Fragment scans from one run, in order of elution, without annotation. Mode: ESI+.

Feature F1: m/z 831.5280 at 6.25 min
'319.2840': 999; '416.2669': 609; '336.3101': 584; '341.2681': 256; '337.3140': 174; '417.2730': 155; '151.0960': 152; '320.2904': 146; '421.2256': 143; '443.1985': 88; '399.2381': 73; '422.2215': 62; '418.2673': 62; '400.2654': 61

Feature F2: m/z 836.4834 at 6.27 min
'341.2661': 999; '421.2238': 555; '342.2703': 278; '422.2260': 114; '443.2059': 110; '319.2864': 99; '337.3105': 75; '343.2753': 67; '320.2880': 66; '416.2611': 59; '423.2212': 52; '336.3155': 51; '375.2479': 48; '151.0960': 46

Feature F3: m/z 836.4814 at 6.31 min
'341.2654': 999; '421.2321': 895; '487.2394': 544; '342.2688': 398; '466.2576': 388; '488.2326': 355; '233.0664': 327; '490.2663': 327; '364.3292': 322; '465.1251': 322; '337.3299': 317; '438.2537': 298; '343.2596': 284; '422.2213': 265

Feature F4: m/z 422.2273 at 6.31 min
'341.2683': 999; '342.2713': 388; '407.3368': 111; '287.2037': 92; '402.1896': 92; '330.9780': 90; '133.0793': 87; '171.1310': 78; '170.9854': 77; '401.1537': 70; '419.2625': 70; '269.1822': 67; '340.3268': 66; '361.3320': 66

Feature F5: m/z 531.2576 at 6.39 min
'531.2565': 999; '451.3616': 129; '451.3002': 105; '427.3072': 95; '166.9980': 80; '487.2205': 78; '405.3371': 74; '257.2453': 69; '155.0729': 67; '210.1311': 67; '411.3108': 66; '449.2793': 66; '452.3436': 66; '169.0129': 63

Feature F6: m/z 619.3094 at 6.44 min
'619.3107': 999; '499.3618': 102; '500.3665': 31; '539.3474': 29; '265.1072': 27; '239.0921': 24; '237.0674': 21; '251.2026': 20; '421.4555': 20; '346.2939': 19; '237.0898': 19; '266.1026': 19; '363.2486': 19; '339.2607': 19

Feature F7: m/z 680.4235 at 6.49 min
'600.4671': 999; '133.0858': 316; '583.4432': 297; '601.4750': 260; '619.3045': 153; '584.4429': 152; '177.1131': 140; '113.1302': 113; '221.1413': 108; '117.0886': 94; '118.0953': 82; '127.1528': 80; '125.0072': 76; '233.0817': 74

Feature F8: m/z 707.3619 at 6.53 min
'707.3604': 999; '587.4111': 297; '627.4669': 105; '606.4244': 66; '605.4278': 56; '607.4333': 47; '588.4166': 43; '239.0921': 38; '369.2613': 36; '128.1675': 35; '111.1200': 31; '301.2736': 31; '469.2932': 31; '309.1310': 30

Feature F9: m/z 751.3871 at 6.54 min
'751.3892': 999; '650.4459': 169; '631.4420': 118; '651.4583': 91; '649.4529': 59; '671.4865': 59; '133.0871': 54; '633.4410': 48; '749.3962': 48; '632.4472': 43; '544.8051': 41; '221.1331': 39; '633.3100': 39; '424.0918': 38

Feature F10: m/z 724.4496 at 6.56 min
'644.4906': 999; '627.4614': 660; '133.0871': 437; '645.4938': 359; '89.0570': 234; '135.0988': 224; '469.9176': 217; '413.2033': 213; '721.4269': 210; '323.2338': 203; '257.2545': 200; '161.1241': 193; '722.8234': 193; '99.1238': 186

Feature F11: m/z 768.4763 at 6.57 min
'688.5213': 999; '133.0854': 656; '690.5342': 559; '689.5186': 400; '708.3594': 304; '751.3998': 304; '117.1058': 299; '221.1384': 269; '751.7431': 255; '301.2754': 242; '617.7778': 242; '177.1184': 233; '178.1120': 224; '309.1903': 216

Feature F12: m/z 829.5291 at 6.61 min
'732.5486': 999; '177.1133': 677; '715.5059': 666; '733.5580': 644; '132.9855': 399; '539.4227': 349; '761.0055': 333; '717.5324': 317; '812.5112': 317; '575.2731': 306; '213.2145': 300; '97.1018': 295; '825.9594': 295; '140.0627': 289

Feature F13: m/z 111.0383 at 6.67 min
'108.5158': 999; '99.5312': 799; '109.5134': 653; '98.5122': 513; '99.5081': 493; '108.5345': 380; '88.0233': 300; '90.5233': 300; '74.9758': 140; '93.1906': 120

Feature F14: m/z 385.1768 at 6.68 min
'325.2487': 999; '120.0648': 923; '371.2307': 908; '199.1297': 833; '383.1940': 833; '297.2276': 590; '82.9400': 545; '144.9959': 530; '127.8794': 500; '303.1966': 500; '357.2245': 378; '290.0131': 212; '189.1563': 166; '232.9812': 91

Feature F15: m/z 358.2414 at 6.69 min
'222.9421': 999; '331.2056': 999; '341.2148': 956; '306.9291': 828; '288.9174': 799; '293.7694': 785; '342.2173': 785; '356.2033': 757; '164.0847': 742; '246.2144': 742; '259.2591': 742; '163.0756': 728; '248.8008': 714; '185.0261': 699

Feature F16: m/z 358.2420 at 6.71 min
'288.9243': 999; '340.2387': 503; '127.0805': 449; '197.2298': 449; '91.0518': 442; '259.2721': 442; '276.2830': 408; '255.0958': 367; '135.1189': 353; '217.0484': 353; '338.1263': 340; '330.1936': 333; '163.0775': 313; '281.2466': 313

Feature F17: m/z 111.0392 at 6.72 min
'88.0234': 999; '97.0311': 983; '92.9395': 812; '94.9220': 187

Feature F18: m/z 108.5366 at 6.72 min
'98.5132': 999; '96.0058': 447

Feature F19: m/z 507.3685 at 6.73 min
'383.1830': 999; '226.8955': 587; '276.9277': 579; '373.2485': 552; '502.1958': 517; '317.7001': 508; '223.1323': 464; '370.9362': 456; '505.2073': 447; '465.2580': 438; '404.1094': 412; '501.3384': 386; '89.0578': 368; '498.8513': 368

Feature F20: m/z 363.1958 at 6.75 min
'281.2461': 999; '282.2491': 324; '105.0668': 204; '281.3083': 200; '172.0111': 197; '301.1398': 197; '253.1565': 182; '283.2455': 160; '327.2619': 157; '269.2475': 142; '346.1531': 135; '346.8821': 124; '282.7739': 113; '361.1695': 106

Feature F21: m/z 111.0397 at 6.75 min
'97.0292': 999; '100.0284': 739; '87.0024': 725; '98.9557': 616; '89.0972': 150

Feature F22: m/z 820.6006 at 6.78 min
'820.5980': 999; '221.1367': 376; '177.1115': 370; '133.0862': 341; '178.1076': 335; '818.4794': 335; '259.1664': 323; '531.0791': 311; '265.1627': 306; '383.2011': 300; '445.1469': 294; '306.1809': 276; '771.3654': 270; '278.9260': 253

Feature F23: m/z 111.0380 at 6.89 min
'88.0235': 999; '99.0072': 934; '97.0281': 753; '90.0191': 700

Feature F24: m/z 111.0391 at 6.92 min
'88.0241': 999; '97.0300': 972; '79.0173': 672; '87.0043': 563; '106.0001': 409; '109.0156': 254; '100.9671': 100

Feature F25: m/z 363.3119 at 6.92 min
'363.3151': 999; '99.1219': 820; '226.9577': 789; '321.2961': 599; '348.0271': 568; '339.1469': 536; '347.3376': 515; '359.2717': 515; '195.1248': 494; '158.9638': 473; '274.1823': 473; '164.0721': 452; '220.9078': 410; '245.1054': 410

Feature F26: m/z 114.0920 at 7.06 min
'114.0925': 999; '111.1011': 29

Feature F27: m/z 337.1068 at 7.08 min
'337.1026': 999; '219.1269': 462; '99.1179': 409; '335.2120': 386; '318.8422': 356; '169.1888': 272; '184.8966': 242; '274.8740': 204; '219.9428': 136; '319.2754': 136; '320.2968': 136; '297.1697': 76; '222.2157': 45; '242.8636': 45

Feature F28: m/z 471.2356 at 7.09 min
'471.2379': 999; '391.3522': 110; '469.2372': 105; '205.0076': 102; '287.0151': 96; '413.7734': 94; '264.3090': 91; '300.6892': 90; '324.0636': 90; '133.0885': 85; '423.2120': 82; '469.3491': 79; '434.2968': 78; '288.8704': 75

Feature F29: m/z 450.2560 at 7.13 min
'369.2986': 999; '370.3018': 351; '371.3002': 237; '450.2614': 223; '241.2202': 213; '209.9958': 209; '302.3669': 205; '391.3129': 205; '315.1895': 202; '253.0174': 195; '198.1886': 166; '355.3076': 166; '285.2430': 163; '448.3911': 163

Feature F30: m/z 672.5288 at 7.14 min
'672.5237': 999; '173.1576': 518; '367.2664': 248; '656.4757': 241; '577.0765': 222; '515.2852': 215; '115.1138': 208; '111.1137': 204; '655.4960': 200; '657.4998': 186; '523.4886': 182; '155.0929': 179; '317.2187': 179; '554.9019': 179

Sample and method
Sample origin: Homo sapiens
MS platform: maXis
Sample: method: C18 positive ESI, maXis Q-TOF; material: skin swab, Armpit; treatment: personal products resumed; clinical group: healthy; time: week 9
Study: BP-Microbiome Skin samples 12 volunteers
